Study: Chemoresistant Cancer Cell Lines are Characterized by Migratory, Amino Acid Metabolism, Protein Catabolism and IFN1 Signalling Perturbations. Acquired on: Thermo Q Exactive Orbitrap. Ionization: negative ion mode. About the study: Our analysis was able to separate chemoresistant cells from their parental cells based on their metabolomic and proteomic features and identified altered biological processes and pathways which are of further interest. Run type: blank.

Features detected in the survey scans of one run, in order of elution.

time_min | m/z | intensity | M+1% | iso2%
13.34 | 251.7797 | 1.9e5 | - | -
13.34 | 154.9302 | 1.4e5 | - | -
13.36 | 134.8544 | 2.9e5 | - | -
13.36 | 296.7801 | 2.2e5 | - | -
13.36 | 287.7971 | 1.3e5 | - | -
13.37 | 134.8483 | 2.6e5 | - | -
13.37 | 176.0715 | 1.9e5 | - | -
13.37 | 212.8446 | 1.9e5 | - | -
13.37 | 188.9213 | 1.8e5 | - | -
13.37 | 157.1230 | 1.6e5 | - | -
13.37 | 114.8882 | 1.6e5 | - | -
13.37 | 180.8126 | 1.6e5 | - | -
13.37 | 92.0673 | 1.5e5 | - | -
13.37 | 116.8855 | 1.1e5 | - | -
13.39 | 294.8852 | 1.8e5 | - | -
13.40 | 367.8572 | 1.9e5 | - | -
13.42 | 205.7997 | 2.4e5 | - | -
13.43 | 267.7473 | 2.9e5 | - | -
13.43 | 242.8918 | 2.6e5 | - | -
13.43 | 129.0188 | 2.3e5 | - | -
13.43 | 269.7451 | 2.0e5 | - | -
13.43 | 132.8510 | 1.9e5 | - | -
13.43 | 203.8024 | 1.9e5 | - | -
13.43 | 318.6889 | 1.6e5 | - | -
13.48 | 374.8347 | 2.8e5 | - | -
13.48 | 557.8408 | 1.5e5 | - | -
13.48 | 115.0398 | 1.1e5 | - | -
13.49 | 287.7971 | 2.6e5 | - | -
13.51 | 123.8981 | 1.8e5 | - | -
13.51 | 187.0975 | 1.4e5 | - | -
13.53 | 334.9186 | 4.1e5 | - | -
13.53 | 132.8778 | 2.4e5 | - | -
13.54 | 771.7402 | 4.4e5 | - | -
13.54 | 178.8148 | 4.0e5 | - | -
13.54 | 844.7232 | 3.2e5 | - | -
13.54 | 314.8733 | 2.9e5 | - | -
13.54 | 123.8970 | 2.2e5 | - | -
13.56 | 897.7045 | 3.6e5 | - | -
13.56 | 176.8169 | 2.7e5 | - | -
13.56 | 228.8935 | 2.4e5 | - | -
13.56 | 228.9746 | 2.3e5 | - | -
13.56 | 188.9720 | 2.2e5 | - | -
13.59 | 205.8667 | 3.1e5 | - | -
13.59 | 308.8638 | 2.7e5 | - | -
13.59 | 307.7259 | 2.7e5 | - | -
13.60 | 286.8736 | 3.2e5 | - | -
13.62 | 251.7792 | 2.0e5 | - | -
13.65 | 220.9017 | 4.0e5 | - | -
13.65 | 440.8094 | 2.8e5 | - | -
13.65 | 158.9437 | 2.1e5 | - | -
13.65 | 392.6629 | 2.1e5 | - | -
13.65 | 157.1230 | 1.7e5 | - | -
13.66 | 203.8684 | 3.9e5 | - | -
13.68 | 188.9565 | 4.4e5 | - | -
13.68 | 188.9671 | 3.2e5 | - | -
13.68 | 100.9966 | 3.0e5 | - | -
13.68 | 228.9687 | 2.9e5 | - | -
13.68 | 221.8112 | 2.8e5 | - | -
13.69 | 249.7813 | 3.3e5 | - | -
13.69 | 188.9064 | 2.1e5 | - | -
13.69 | 196.8319 | 1.7e5 | - | -
13.71 | 696.7759 | 4.0e5 | - | -
13.71 | 292.7839 | 3.1e5 | - | -
13.71 | 380.8895 | 2.3e5 | - | -
13.71 | 156.9426 | 2.0e5 | - | -
13.72 | 183.9833 | 2.7e5 | - | -
13.72 | 315.4016 | 2.4e5 | - | -
13.74 | 134.8459 | 2.0e5 | - | -
13.74 | 132.8492 | 2.0e5 | - | -
13.75 | 387.8508 | 3.9e5 | - | -
13.75 | 272.9059 | 3.4e5 | - | -
13.75 | 219.1750 | 3.0e5 | - | -
13.75 | 356.8590 | 2.5e5 | - | -
13.75 | 376.8576 | 2.3e5 | - | -
13.77 | 407.6566 | 2.4e5 | - | -
13.78 | 100.9928 | 2.2e5 | - | -
13.80 | 314.8729 | 3.4e5 | - | -
13.84 | 367.8568 | 4.0e5 | - | -
13.84 | 203.8682 | 3.2e5 | - | -
13.86 | 228.9691 | 3.8e5 | - | -
13.86 | 162.9825 | 3.2e5 | - | -
13.87 | 760.7528 | 2.5e5 | - | -
13.87 | 146.9864 | 2.0e5 | - | -
13.89 | 92.0673 | 2.7e5 | - | -
13.90 | 205.8518 | 3.8e5 | - | -
13.92 | 100.9779 | 3.5e5 | - | -
13.92 | 160.8489 | 3.4e5 | - | -
13.92 | 242.8919 | 3.2e5 | - | -
13.93 | 866.7121 | 2.9e5 | - | -
13.93 | 122.9518 | 2.0e5 | - | -
13.95 | 400.8125 | 4.5e5 | - | -
13.95 | 228.9126 | 4.0e5 | - | -
13.98 | 98.9666 | 2.5e5 | - | -
13.98 | 123.8977 | 2.4e5 | - | -
13.99 | 622.3139 | 2.4e5 | - | -
14.01 | 833.7420 | 4.3e5 | - | -
14.01 | 162.9456 | 4.2e5 | - | -
14.01 | 334.9279 | 3.6e5 | - | -
14.01 | 100.9971 | 3.2e5 | - | -
14.01 | 420.8373 | 3.1e5 | - | -
14.02 | 337.3959 | 5.3e5 | - | -
14.02 | 864.7164 | 3.8e5 | - | -
14.02 | 387.8509 | 3.6e5 | - | -
14.04 | 323.8739 | 5.2e5 | - | -
14.04 | 228.9683 | 4.2e5 | - | -
14.04 | 335.3971 | 4.0e5 | - | -
14.04 | 123.9062 | 3.8e5 | - | -
14.07 | 228.9074 | 8.3e5 | - | -
14.07 | 754.0805 | 4.2e5 | - | -
14.07 | 272.9367 | 4.1e5 | - | -
14.08 | 163.9938 | 3.2e5 | - | -
14.10 | 292.7498 | 4.4e5 | - | -
14.10 | 218.7927 | 3.4e5 | - | -
14.11 | 538.3340 | 5.9e5 | - | -
14.11 | 188.9070 | 5.1e5 | - | -
14.11 | 730.7840 | 4.2e5 | - | -
14.11 | 362.8904 | 4.2e5 | - | -
14.13 | 305.7626 | 4.8e5 | - | -
14.13 | 100.9735 | 4.6e5 | - | -
14.14 | 893.7679 | 4.2e5 | - | -
14.14 | 485.3501 | 4.0e5 | - | -
14.14 | 140.9721 | 3.9e5 | - | -
14.16 | 188.9105 | 5.5e5 | - | -
14.17 | 100.2177 | 2.7e5 | - | -
14.19 | 932.6900 | 3.8e5 | - | -
14.19 | 103.4122 | 3.0e5 | - | -
14.21 | 1116.6341 | 4.4e5 | - | -
14.21 | 323.9046 | 3.9e5 | - | -
14.21 | 123.9063 | 3.8e5 | - | -
14.21 | 842.7603 | 3.8e5 | - | -
14.21 | 476.6259 | 3.3e5 | - | -
14.22 | 285.7991 | 4.6e5 | - | -
14.22 | 178.8148 | 3.4e5 | - | -
14.25 | 732.0883 | 5.7e5 | - | -
14.25 | 463.3692 | 5.2e5 | - | -
14.25 | 420.8375 | 4.9e5 | - | -
14.27 | 798.7959 | 7.2e5 | - | -
14.30 | 303.7302 | 4.5e5 | - | -
14.30 | 100.9714 | 3.2e5 | - | -
14.33 | 906.7339 | 6.0e5 | - | -
14.33 | 695.3051 | 5.7e5 | 55 | -
14.33 | 745.8129 | 5.2e5 | - | -
14.34 | 789.4026 | 8.6e5 | - | -
14.34 | 992.6831 | 6.1e5 | - | -
14.34 | 272.9059 | 5.6e5 | - | -
14.36 | 1116.6351 | 4.9e5 | - | -
14.36 | 92.0672 | 3.5e5 | - | -
14.37 | 648.1167 | 5.1e5 | - | -
14.39 | 875.7325 | 7.8e5 | - | -
14.39 | 692.8328 | 5.6e5 | - | -
14.40 | 730.7853 | 5.0e5 | - | -
14.40 | 228.9680 | 4.9e5 | - | -
14.40 | 300.7582 | 4.2e5 | - | -
14.42 | 1015.6719 | 6.6e5 | - | -
14.42 | 917.7241 | 5.8e5 | - | -
14.42 | 180.9258 | 5.6e5 | - | -
14.42 | 792.2419 | 5.4e5 | - | -
14.42 | 739.7612 | 5.3e5 | - | -
14.42 | 132.8628 | 4.5e5 | - | -
14.42 | 140.9835 | 4.2e5 | - | -
14.42 | 283.2636 | 3.7e5 | - | -
14.43 | 290.9317 | 6.3e5 | - | -
14.43 | 268.9090 | 5.6e5 | - | -
14.45 | 103.4119 | 5.7e5 | - | -
14.45 | 156.9547 | 4.3e5 | - | -
14.45 | 440.8356 | 4.2e5 | - | -
14.46 | 162.9739 | 6.9e5 | - | -
14.46 | 454.3507 | 6.6e5 | - | -
14.46 | 591.8163 | 5.9e5 | - | -
14.46 | 163.9938 | 5.4e5 | - | -
14.46 | 482.8766 | 5.2e5 | - | -
14.46 | 316.7260 | 4.6e5 | - | -
14.46 | 100.2177 | 3.6e5 | - | -
14.48 | 767.4137 | 8.2e5 | - | -
14.48 | 633.7980 | 6.3e5 | - | -
14.48 | 577.8501 | 4.5e5 | - | -
14.49 | 772.7443 | 6.6e5 | - | -
14.49 | 283.8006 | 4.9e5 | - | -
14.49 | 825.2260 | 4.8e5 | - | -
14.51 | 188.9566 | 8.2e5 | - | -
14.51 | 948.7223 | 6.4e5 | - | -
14.51 | 228.9007 | 6.0e5 | - | -
14.51 | 162.9414 | 3.2e5 | - | -
14.52 | 463.8704 | 7.3e5 | - | -
14.52 | 228.8936 | 6.8e5 | - | -
14.52 | 188.9107 | 5.1e5 | - | -
14.54 | 380.8893 | 5.7e5 | - | -
14.57 | 792.2412 | 7.2e5 | - | -
14.57 | 695.4615 | 7.0e5 | - | -
14.57 | 664.3066 | 6.2e5 | - | -
14.57 | 261.9170 | 6.0e5 | - | -
14.57 | 739.4267 | 4.7e5 | - | -
14.57 | 655.7898 | 4.4e5 | - | -
14.57 | 845.7281 | 4.1e5 | - | -
14.58 | 502.8863 | 4.3e5 | - | -
14.60 | 516.8513 | 6.1e5 | - | -
14.60 | 420.8368 | 5.2e5 | - | -
14.61 | 269.9275 | 6.2e5 | - | -
14.61 | 845.2265 | 6.1e5 | - | -
14.61 | 337.8963 | 5.8e5 | - | -
14.61 | 480.8524 | 5.4e5 | - | -
14.61 | 203.8239 | 4.6e5 | - | -
14.61 | 140.9720 | 4.3e5 | - | -
14.63 | 919.6982 | 7.4e5 | - | -
14.63 | 1003.6657 | 7.2e5 | - | -
14.63 | 875.7278 | 5.4e5 | - | -
14.63 | 937.7321 | 5.0e5 | - | -
14.64 | 686.7777 | 7.2e5 | - | -
14.64 | 188.9724 | 4.9e5 | - | -
14.64 | 92.0673 | 4.5e5 | - | -
14.66 | 294.8477 | 5.8e5 | - | -
14.66 | 717.2877 | 5.7e5 | - | -
14.66 | 124.9715 | 5.6e5 | - | -
14.66 | 204.8375 | 5.2e5 | - | -
14.66 | 600.3338 | 5.2e5 | - | -
14.66 | 661.4517 | 4.7e5 | - | -
14.70 | 463.3691 | 6.7e5 | - | -
14.72 | 358.9077 | 5.6e5 | - | -
14.72 | 162.9353 | 5.4e5 | - | -
14.72 | 502.8841 | 3.7e5 | - | -
14.73 | 701.4762 | 6.7e5 | - | -
14.73 | 379.3867 | 6.4e5 | - | -
14.73 | 100.9965 | 6.1e5 | - | -
14.73 | 100.9926 | 4.0e5 | - | -
14.75 | 703.8224 | 7.1e5 | - | -
14.75 | 611.3244 | 6.4e5 | - | -
14.75 | 538.3327 | 6.3e5 | - | -
14.75 | 664.8085 | 4.0e5 | - | -
14.76 | 577.8496 | 6.1e5 | - | -
14.76 | 482.8771 | 5.7e5 | - | -
14.76 | 694.1454 | 5.5e5 | - | -
14.76 | 684.3156 | 5.5e5 | - | -
14.78 | 895.7443 | 7.9e5 | - | -
14.78 | 739.7613 | 7.9e5 | - | -
14.78 | 767.7969 | 7.8e5 | - | -
14.78 | 648.1164 | 7.4e5 | - | -
14.78 | 198.8646 | 6.4e5 | - | -
14.78 | 496.3411 | 5.8e5 | - | -
14.78 | 146.9861 | 3.3e5 | - | -
14.79 | 100.2177 | 3.6e5 | - | -
14.81 | 228.9128 | 8.1e5 | - | -
14.81 | 695.3069 | 7.2e5 | - | -
14.81 | 787.8049 | 6.8e5 | - | -
14.81 | 507.3324 | 6.3e5 | - | -
14.82 | 402.3716 | 5.6e5 | - | -
14.82 | 608.8500 | 5.6e5 | - | -
14.82 | 653.8159 | 4.8e5 | - | -
14.84 | 959.7134 | 8.1e5 | - | -
14.84 | 692.8322 | 6.4e5 | - | -
14.85 | 1037.6535 | 7.1e5 | - | -
14.85 | 946.7545 | 6.5e5 | - | -
14.85 | 737.2967 | 5.9e5 | - | -
14.85 | 474.8598 | 5.9e5 | - | -
14.88 | 619.8412 | 7.2e5 | - | -
14.88 | 480.8517 | 6.2e5 | - | -
14.90 | 748.2878 | 7.3e5 | - | -
14.90 | 569.8333 | 6.7e5 | - | -
14.90 | 790.2794 | 5.5e5 | - | -
14.91 | 227.2013 | 6.7e5 | - | -
14.93 | 547.3522 | 4.7e5 | - | -
14.93 | 440.8354 | 4.6e5 | - | -
14.94 | 680.8070 | 7.9e5 | - | -
14.94 | 163.9938 | 6.5e5 | - | -
14.96 | 203.8438 | 6.7e5 | - | -
14.97 | 285.7992 | 6.0e5 | - | -
14.97 | 937.7343 | 5.4e5 | - | -
14.99 | 463.3690 | 6.7e5 | - | -
15.01 | 915.7507 | 8.4e5 | - | -
15.01 | 241.9209 | 8.3e5 | - | -
15.01 | 664.3049 | 6.8e5 | - | -
15.01 | 1037.6502 | 6.7e5 | - | -
15.01 | 100.9703 | 4.7e5 | - | -
15.02 | 1160.6285 | 8.6e5 | - | -
15.02 | 228.8932 | 8.1e5 | - | -
15.02 | 516.8516 | 6.6e5 | - | -
15.02 | 294.8470 | 6.2e5 | - | -
15.02 | 100.9743 | 5.5e5 | - | -
15.04 | 1089.6324 | 8.7e5 | - | -
15.04 | 689.4498 | 8.5e5 | - | -
15.04 | 577.8487 | 6.5e5 | - | -
15.04 | 926.7410 | 6.5e5 | - | -
15.04 | 684.1062 | 5.6e5 | - | -
15.05 | 878.2086 | 8.9e5 | - | -
15.05 | 100.9973 | 6.0e5 | - | -
15.07 | 792.7419 | 8.9e5 | - | -
15.07 | 717.2875 | 7.2e5 | - | -
15.07 | 931.1893 | 6.1e5 | - | -
15.08 | 895.3629 | 7.7e5 | - | -
15.08 | 751.4509 | 6.6e5 | - | -
15.10 | 421.3786 | 8.4e5 | - | -
15.10 | 547.3534 | 6.2e5 | - | -
15.11 | 591.8163 | 8.4e5 | - | -
15.11 | 228.9008 | 7.4e5 | - | -
15.13 | 1142.6154 | 8.8e5 | - | -
15.13 | 701.4753 | 8.4e5 | - | -
15.14 | 737.2984 | 8.6e5 | - | -
15.14 | 376.8868 | 7.8e5 | - | -
15.16 | 754.7480 | 7.4e5 | - | -
15.16 | 451.3278 | 7.2e5 | - | -
15.16 | 774.7476 | 6.8e5 | - | -
15.16 | 268.9090 | 6.7e5 | - | -
15.16 | 227.2012 | 5.8e5 | - | -
15.17 | 770.2703 | 6.4e5 | - | -
15.17 | 241.9213 | 6.2e5 | - | -
15.19 | 680.8070 | 8.5e5 | - | -
15.19 | 676.1098 | 8.2e5 | - | -
15.19 | 513.3275 | 6.9e5 | - | -
15.19 | 764.7904 | 6.8e5 | - | -
15.20 | 380.8894 | 8.9e5 | - | -
15.20 | 845.7268 | 8.7e5 | - | -
15.20 | 739.4268 | 7.9e5 | - | -
15.20 | 558.8424 | 6.6e5 | - | -
15.22 | 644.2966 | 7.3e5 | - | -
15.22 | 748.2873 | 5.4e5 | - | -
15.22 | 440.8356 | 4.4e5 | - | -
15.23 | 480.8524 | 6.8e5 | - | -
15.23 | 823.2522 | 5.6e5 | - | -
15.25 | 732.4280 | 8.5e5 | - | -
15.25 | 955.7694 | 8.3e5 | - | -
15.25 | 272.9058 | 7.6e5 | - | -
15.25 | 754.4133 | 6.9e5 | - | -
15.26 | 872.0669 | 8.5e5 | - | -
15.26 | 337.8972 | 8.3e5 | - | -
15.26 | 719.0929 | 7.2e5 | - | -
15.26 | 750.2636 | 6.2e5 | - | -
15.26 | 100.2176 | 4.7e5 | - | -
15.26 | 100.9701 | 4.0e5 | - | -
15.26 | 188.9714 | 3.9e5 | - | -
15.28 | 655.7895 | 8.1e5 | - | -
15.29 | 981.6931 | 8.7e5 | - | -
15.29 | 642.3229 | 6.6e5 | - | -
15.31 | 951.1903 | 7.9e5 | - | -
15.31 | 124.9714 | 7.4e5 | - | -
15.32 | 1001.3268 | 8.8e5 | - | -
15.32 | 290.9319 | 8.4e5 | - | -
15.34 | 538.8352 | 7.7e5 | - | -
15.34 | 269.9274 | 7.4e5 | - | -
15.34 | 684.3151 | 6.9e5 | - | -
15.34 | 759.2800 | 6.1e5 | - | -
15.35 | 706.2995 | 7.0e5 | - | -
15.37 | 421.3784 | 8.3e5 | - | -
15.37 | 198.8645 | 5.4e5 | - | -
15.38 | 451.3283 | 7.5e5 | - | -
15.40 | 482.8764 | 8.5e5 | - | -
15.40 | 774.7480 | 8.3e5 | - | -
15.40 | 228.9007 | 7.0e5 | - | -
15.40 | 294.8582 | 6.5e5 | - | -
15.40 | 502.8867 | 5.8e5 | - | -
15.41 | 272.9058 | 7.3e5 | - | -
15.41 | 358.9075 | 6.3e5 | - | -
15.43 | 708.2696 | 7.7e5 | - | -
15.43 | 228.8939 | 5.6e5 | - | -
15.44 | 156.9547 | 8.7e5 | - | -
15.46 | 761.2515 | 6.3e5 | - | -
15.46 | 100.9752 | 4.2e5 | - | -
15.47 | 274.9256 | 9.0e5 | - | -
15.47 | 790.0712 | 7.8e5 | - | -
15.47 | 547.3529 | 5.9e5 | - | -
15.49 | 140.9839 | 5.9e5 | - | -
15.52 | 362.8903 | 8.7e5 | - | -
15.52 | 717.2877 | 8.2e5 | - | -
15.53 | 928.0585 | 8.0e5 | - | -
15.53 | 801.2712 | 7.3e5 | - | -
15.55 | 695.8008 | 7.0e5 | - | -
15.55 | 103.4095 | 6.4e5 | - | -
15.56 | 228.9129 | 7.1e5 | - | -
15.56 | 731.1203 | 6.1e5 | - | -
15.56 | 872.0681 | 6.0e5 | - | -
15.56 | 198.8648 | 5.2e5 | - | -
15.58 | 642.3243 | 8.6e5 | - | -
15.58 | 482.8781 | 7.4e5 | - | -
15.58 | 320.9019 | 6.7e5 | - | -
15.58 | 335.3972 | 5.7e5 | - | -
15.59 | 513.3279 | 7.8e5 | - | -
15.59 | 898.7067 | 7.2e5 | - | -
15.61 | 241.9211 | 7.8e5 | - | -
15.61 | 1025.6621 | 6.2e5 | - | -
15.62 | 719.0926 | 7.8e5 | - | -
15.62 | 373.8837 | 6.8e5 | - | -
15.64 | 1071.9729 | 6.9e5 | - | -
15.68 | 644.2965 | 8.7e5 | - | -
15.68 | 966.0083 | 7.0e5 | - | -
15.70 | 825.0577 | 7.6e5 | - | -
15.70 | 162.9456 | 6.1e5 | - | -
15.71 | 1044.7317 | 6.6e5 | - | -
15.71 | 285.7990 | 6.0e5 | - | -
15.73 | 502.8863 | 6.1e5 | - | -
15.76 | 1120.6257 | 8.1e5 | - | -
15.76 | 92.0673 | 6.3e5 | - | -
15.77 | 996.0663 | 6.2e5 | - | -
15.80 | 461.8829 | 8.1e5 | - | -
15.80 | 697.2787 | 7.8e5 | - | -
15.80 | 421.3781 | 6.3e5 | - | -
15.80 | 127.8970 | 5.3e5 | - | -
15.82 | 463.3694 | 7.6e5 | - | -
15.83 | 188.9676 | 7.4e5 | - | -
15.85 | 201.1492 | 8.7e5 | - | -
15.85 | 269.9277 | 7.8e5 | - | -
15.86 | 608.8497 | 8.2e5 | - | -
15.86 | 984.1692 | 8.2e5 | - | -
